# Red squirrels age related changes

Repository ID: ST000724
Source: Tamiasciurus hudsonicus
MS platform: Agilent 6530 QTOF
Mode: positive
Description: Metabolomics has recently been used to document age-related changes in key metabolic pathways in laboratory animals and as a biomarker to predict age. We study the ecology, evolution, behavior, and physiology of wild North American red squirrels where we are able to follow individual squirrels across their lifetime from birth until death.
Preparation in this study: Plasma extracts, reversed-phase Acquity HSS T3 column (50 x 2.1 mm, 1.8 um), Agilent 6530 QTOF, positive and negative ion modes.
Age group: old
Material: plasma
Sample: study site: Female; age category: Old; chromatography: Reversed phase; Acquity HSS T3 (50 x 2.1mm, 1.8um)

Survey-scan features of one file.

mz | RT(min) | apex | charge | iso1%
168.982 | 23.69 | 4.5e4 | 1 | 20
140.995 | 23.69 | 1.9e4 | - | -
84.960 | 23.70 | 3.9e4 | - | -
877.728 | 23.71 | 5.0e4 | 1 | 61
608.466 | 23.71 | 2.3e4 | 1 | 40
366.374 | 23.71 | 2.2e4 | 1 | 29
388.355 | 23.71 | 2.1e4 | 1 | 30
902.734 | 23.72 | 5.3e4 | 1 | 59
728.524 | 23.75 | 2.1e4 | 1 | 49
701.561 | 23.76 | 1.3e5 | 1 | 44
723.543 | 23.76 | 7.7e4 | 1 | 43
370.257 | 23.76 | 2.2e4 | 2 | 44
778.540 | 23.78 | 2.3e5 | 1 | 47
800.524 | 23.78 | 1.8e5 | 1 | 49
408.746 | 23.78 | 2.9e4 | 2 | 51
774.565 | 23.79 | 2.1e4 | 1 | 53
796.544 | 23.80 | 1.8e4 | 1 | 56
721.586 | 23.81 | 2.3e4 | 1 | 42
99.969 | 23.82 | 2.3e4 | - | -
689.561 | 23.87 | 1.6e5 | 1 | 43
711.543 | 23.87 | 8.1e4 | 1 | 42
776.522 | 23.87 | 4.2e4 | 1 | 47
364.257 | 23.87 | 2.0e4 | 2 | 43
754.539 | 23.88 | 6.0e4 | 1 | 46
850.537 | 23.88 | 2.2e4 | 1 | 48
828.554 | 23.89 | 3.8e4 | 1 | 52
915.738 | 23.90 | 3.9e4 | 1 | 69
469.366 | 23.91 | 5.1e5 | 1 | 30
429.373 | 23.91 | 1.7e5 | 1 | 30
425.340 | 23.92 | 2.5e4 | 1 | 32
569.385 | 23.92 | 1.9e4 | 1 | 34
826.539 | 23.93 | 7.6e4 | 1 | 51
453.336 | 23.93 | 2.5e4 | 1 | 32
804.552 | 23.94 | 1.4e5 | 1 | 45
752.522 | 23.94 | 2.8e4 | 1 | 45
730.540 | 23.95 | 4.9e4 | 1 | 45
764.522 | 23.95 | 2.0e4 | 1 | 49
742.540 | 23.96 | 4.6e4 | 1 | 46
780.556 | 23.98 | 1.3e6 | 1 | 52
799.526 | 23.98 | 3.8e4 | 2 | 104
418.741 | 23.98 | 2.1e4 | 2 | 54
808.515 | 23.98 | 1.8e4 | 2 | 91
802.539 | 23.99 | 4.3e5 | 1 | 47
409.755 | 23.99 | 8.4e4 | 2 | 50
803.034 | 24.00 | 2.0e4 | - | -
879.740 | 24.03 | 1.6e4 | 1 | 59
703.577 | 24.09 | 1.2e6 | 1 | 46
725.559 | 24.09 | 2.8e5 | 1 | 43
371.265 | 24.09 | 7.9e4 | 2 | 46
722.548 | 24.09 | 3.4e4 | 2 | 88
400.765 | 24.09 | 2.3e4 | 2 | 49
380.252 | 24.09 | 1.9e4 | 2 | 46
852.550 | 24.12 | 3.1e4 | 1 | 54
852.554 | 24.13 | 2.8e4 | 1 | 60
768.554 | 24.14 | 3.6e4 | 1 | 49
790.536 | 24.14 | 1.9e4 | 1 | 49
828.554 | 24.15 | 2.2e5 | 1 | 49
422.762 | 24.15 | 4.6e4 | 2 | 51
806.571 | 24.16 | 5.2e5 | 1 | 50
766.537 | 24.17 | 2.3e4 | 1 | 45
744.554 | 24.18 | 8.1e4 | 1 | 45
756.555 | 24.22 | 1.3e6 | 1 | 48
729.591 | 24.24 | 3.7e4 | 1 | 46
775.526 | 24.24 | 1.7e4 | 2 | 89
778.537 | 24.25 | 2.5e5 | 1 | 45
397.754 | 24.25 | 4.8e4 | 2 | 47
406.740 | 24.25 | 1.6e4 | 2 | 45
788.535 | 24.25 | 1.6e4 | 2 | 92
125.986 | 24.28 | 4.4e4 | - | -
143.959 | 24.28 | 3.5e4 | - | -
184.986 | 24.28 | 3.0e4 | 1 | 8
168.982 | 24.28 | 2.4e4 | 1 | 17
84.960 | 24.28 | 1.9e4 | - | -
732.555 | 24.29 | 2.3e4 | 1 | 48
804.553 | 24.30 | 2.9e5 | 1 | 48
410.762 | 24.30 | 5.5e4 | 2 | 51
801.540 | 24.30 | 2.0e4 | 2 | 99
705.591 | 24.31 | 4.0e4 | 1 | 44
806.571 | 24.34 | 4.8e5 | 1 | 51
828.553 | 24.35 | 1.2e5 | 1 | 51
422.762 | 24.35 | 2.4e4 | 2 | 52
832.585 | 24.36 | 9.3e4 | 1 | 52
717.591 | 24.36 | 4.5e4 | 1 | 43
854.567 | 24.36 | 2.6e4 | 1 | 58
830.566 | 24.38 | 7.9e4 | 1 | 48
808.586 | 24.39 | 2.9e5 | 1 | 49
770.570 | 24.39 | 3.9e4 | 1 | 45
782.571 | 24.40 | 1.4e6 | 1 | 51
758.571 | 24.49 | 1.6e6 | 1 | 48
777.541 | 24.50 | 1.8e4 | 2 | 95
780.553 | 24.51 | 2.4e5 | 1 | 46
770.571 | 24.51 | 9.2e4 | 1 | 47
398.762 | 24.52 | 4.0e4 | 2 | 47
792.566 | 24.52 | 2.5e4 | 1 | 53
804.556 | 24.52 | 1.7e4 | 1 | 69
830.569 | 24.54 | 1.3e5 | 1 | 51
423.770 | 24.54 | 2.6e4 | 2 | 50
808.587 | 24.54 | 5.8e5 | 1 | 51
784.586 | 24.59 | 1.5e6 | 1 | 51
742.551 | 24.61 | 3.9e4 | 1 | 47
803.556 | 24.61 | 2.1e4 | 2 | 100
411.770 | 24.63 | 4.8e4 | 2 | 50
125.986 | 24.65 | 4.4e4 | - | -
143.959 | 24.65 | 2.8e4 | - | -
184.986 | 24.65 | 2.4e4 | 1 | 8
168.983 | 24.65 | 2.1e4 | 1 | 16
84.960 | 24.65 | 1.9e4 | - | -
820.585 | 24.67 | 2.8e4 | 1 | 53
731.608 | 24.68 | 2.1e5 | 1 | 45
808.586 | 24.69 | 3.7e5 | 1 | 47
830.568 | 24.69 | 6.1e4 | 1 | 55
794.568 | 24.69 | 5.5e4 | - | -
753.589 | 24.69 | 4.1e4 | 1 | 61
806.569 | 24.69 | 3.1e5 | 1 | 49
766.574 | 24.69 | 1.1e5 | 1 | 48
788.568 | 24.69 | 2.6e4 | 1 | 45
786.593 | 24.70 | 2.1e5 | 1 | 17
369.352 | 24.70 | 1.6e5 | 1 | 28
856.583 | 24.70 | 3.8e4 | 1 | 49
834.602 | 24.71 | 2.5e5 | 1 | 54
768.588 | 24.72 | 6.0e4 | 1 | 46
818.569 | 24.72 | 4.3e4 | 1 | 52
796.587 | 24.73 | 3.0e5 | 1 | 50
792.587 | 24.73 | 1.8e4 | 1 | 51
734.572 | 24.74 | 1.9e5 | 1 | 44
756.555 | 24.74 | 3.1e4 | 1 | 48
810.603 | 24.76 | 4.7e5 | 1 | 50
832.584 | 24.76 | 9.1e4 | 1 | 49
125.986 | 24.76 | 3.2e4 | - | -
143.959 | 24.76 | 2.1e4 | - | -
424.778 | 24.76 | 1.8e4 | 2 | 51
794.569 | 24.77 | 7.2e4 | 1 | 48
772.587 | 24.78 | 3.6e5 | 1 | 48
784.587 | 24.82 | 1.5e6 | 1 | 50
768.589 | 24.84 | 3.1e4 | 1 | 47
742.540 | 24.84 | 2.8e4 | 1 | 48
757.622 | 24.86 | 3.3e4 | - | -
758.614 | 24.86 | 2.1e4 | - | -
744.591 | 24.89 | 5.4e4 | 1 | 48
760.587 | 24.90 | 1.0e6 | 1 | 49
782.569 | 24.91 | 2.5e5 | 1 | 47
478.330 | 24.91 | 1.8e4 | 1 | 29
780.058 | 24.91 | 1.7e4 | 1 | 29
399.770 | 24.92 | 4.6e4 | 2 | 52
780.575 | 24.93 | 1.8e4 | 1 | 44
168.983 | 24.95 | 2.7e4 | 1 | 17
143.959 | 24.96 | 3.6e4 | - | -
184.986 | 24.96 | 3.1e4 | 1 | 8
125.986 | 24.97 | 5.8e4 | - | -
84.960 | 24.97 | 2.3e4 | - | -
816.585 | 24.98 | 2.9e4 | 1 | 51
834.602 | 24.99 | 4.7e5 | 1 | 52
794.605 | 24.99 | 8.1e4 | 1 | 50
856.584 | 24.99 | 1.7e5 | 1 | 53
436.778 | 24.99 | 3.1e4 | 2 | 52
792.570 | 25.02 | 3.4e4 | 1 | 54
745.620 | 25.02 | 2.9e4 | 1 | 45
808.583 | 25.03 | 7.3e4 | 1 | 50
770.604 | 25.03 | 3.6e4 | 1 | 51
424.778 | 25.04 | 3.5e4 | 2 | 54
798.601 | 25.04 | 3.4e4 | 1 | 48
832.584 | 25.05 | 2.0e5 | 1 | 52
810.603 | 25.07 | 1.4e6 | 1 | 53
768.558 | 25.09 | 1.7e4 | 1 | 50
786.603 | 25.18 | 1.6e6 | 1 | 51
744.555 | 25.19 | 4.8e4 | 1 | 45
805.571 | 25.20 | 1.9e4 | 2 | 97
808.584 | 25.21 | 2.4e5 | 1 | 50
726.543 | 25.21 | 2.8e4 | 1 | 45
798.600 | 25.21 | 2.4e4 | 1 | 49
412.778 | 25.23 | 4.4e4 | 2 | 52
832.583 | 25.24 | 2.3e4 | 1 | 61
836.615 | 25.24 | 9.2e4 | 1 | 50
858.598 | 25.24 | 2.7e4 | 1 | 59
774.602 | 25.29 | 5.2e4 | 1 | 49
814.625 | 25.29 | 4.2e4 | 1 | 33
796.588 | 25.29 | 2.2e4 | 1 | 55
770.606 | 25.34 | 9.8e4 | 1 | 48
792.588 | 25.34 | 4.4e4 | 1 | 50
818.604 | 25.34 | 2.6e4 | 1 | 59
728.560 | 25.37 | 1.0e5 | 1 | 44
750.541 | 25.37 | 4.2e4 | 1 | 44
824.615 | 25.38 | 4.5e4 | - | -
776.561 | 25.38 | 2.7e4 | 1 | 53
846.598 | 25.38 | 2.1e4 | 1 | 54
746.606 | 25.39 | 4.8e4 | 1 | 50
768.586 | 25.39 | 2.2e4 | 1 | 48
781.617 | 25.42 | 3.2e4 | 1 | 55
759.637 | 25.43 | 1.2e5 | 1 | 47
800.616 | 25.44 | 9.7e4 | 1 | 52
858.597 | 25.44 | 3.8e4 | 1 | 56
836.613 | 25.45 | 1.3e5 | 1 | 47
794.603 | 25.46 | 4.9e4 | 1 | 50
816.590 | 25.46 | 2.0e4 | 1 | 52
425.784 | 25.49 | 3.5e4 | 2 | 52
812.617 | 25.49 | 6.2e5 | 1 | 50
834.598 | 25.49 | 2.0e5 | 1 | 51
752.558 | 25.50 | 6.1e4 | 1 | 46
774.542 | 25.51 | 1.9e4 | 1 | 47
824.615 | 25.53 | 5.1e4 | 1 | 55
762.602 | 25.54 | 7.5e4 | 1 | 46
846.597 | 25.54 | 2.1e4 | 1 | 56
820.620 | 25.54 | 1.6e4 | 1 | 58
784.584 | 25.55 | 3.7e4 | - | -
785.598 | 25.55 | 1.7e4 | - | -
778.574 | 25.57 | 2.9e4 | 1 | 53
728.560 | 25.59 | 5.1e4 | 1 | 45
750.542 | 25.59 | 2.0e4 | 1 | 47
800.617 | 25.59 | 1.9e5 | 1 | 49
822.601 | 25.60 | 1.1e5 | 1 | 50
639.496 | 25.65 | 4.8e4 | 1 | 43
818.603 | 25.67 | 7.5e4 | 1 | 50
796.622 | 25.68 | 1.2e5 | 1 | 51
776.557 | 25.69 | 3.0e4 | 1 | 46
754.575 | 25.70 | 7.4e4 | 1 | 46
810.599 | 25.73 | 1.9e5 | 1 | 49
788.618 | 25.74 | 5.4e5 | 1 | 48
413.785 | 25.74 | 3.5e4 | 2 | 53
772.622 | 25.75 | 1.7e5 | 1 | 49
794.604 | 25.75 | 5.5e4 | 1 | 50
838.632 | 25.76 | 3.4e4 | 1 | 53
730.575 | 25.78 | 1.0e5 | 1 | 44
752.556 | 25.79 | 3.8e4 | 1 | 46
812.661 | 25.82 | 4.3e4 | 1 | 28
833.650 | 25.83 | 3.7e4 | 1 | 60
665.513 | 25.89 | 1.8e4 | 1 | 49
773.647 | 25.93 | 2.3e4 | 1 | 46
851.711 | 25.94 | 2.2e4 | 1 | 61
853.723 | 25.94 | 1.7e4 | - | -
615.496 | 25.94 | 6.2e4 | 1 | 39
838.629 | 26.02 | 4.1e4 | 1 | 47
860.613 | 26.03 | 2.4e4 | 1 | 54
426.793 | 26.09 | 1.7e4 | 2 | 48
814.633 | 26.11 | 1.5e5 | 1 | 50
836.615 | 26.11 | 1.1e5 | 1 | 53
616.566 | 26.19 | 4.1e4 | 1 | 42
594.583 | 26.19 | 1.7e4 | 1 | 46
756.591 | 26.20 | 2.0e4 | 1 | 51
641.514 | 26.21 | 2.3e5 | 1 | 41
636.558 | 26.21 | 1.7e4 | 1 | 44
799.664 | 26.25 | 1.6e4 | 1 | 52
927.744 | 26.34 | 2.5e4 | - | -
695.577 | 26.37 | 4.3e4 | 1 | 53
928.747 | 26.39 | 1.6e4 | - | -
897.698 | 26.42 | 6.6e4 | 1 | 61
774.639 | 26.48 | 2.5e4 | 1 | 47
787.671 | 26.49 | 7.2e4 | 1 | 50
809.652 | 26.49 | 3.9e4 | 1 | 54
732.593 | 26.50 | 1.8e4 | 1 | 52
813.686 | 26.63 | 9.2e4 | 1 | 50
835.668 | 26.63 | 5.9e4 | 1 | 53
662.607 | 26.73 | 2.2e4 | 1 | 44
617.513 | 26.79 | 4.7e4 | 1 | 39
929.760 | 26.80 | 2.4e4 | - | -
643.529 | 27.10 | 8.8e4 | 1 | 43
801.686 | 27.18 | 3.8e4 | 1 | 51
644.596 | 27.60 | 4.6e4 | 1 | 47
670.611 | 27.80 | 2.6e4 | - | -
815.701 | 28.00 | 5.2e4 | 1 | 51
898.786 | 28.19 | 1.6e4 | - | -
903.744 | 28.25 | 1.6e5 | 1 | 62
658.612 | 28.50 | 2.3e4 | 1 | 47
636.630 | 28.50 | 1.8e4 | 1 | 49
905.760 | 28.99 | 3.2e5 | - | -
900.803 | 29.01 | 3.0e4 | - | -
907.766 | 29.03 | 6.4e4 | - | -
906.764 | 29.06 | 2.0e5 | - | -
673.583 | 29.52 | 2.3e4 | - | -
650.646 | 29.60 | 1.8e4 | 1 | 49
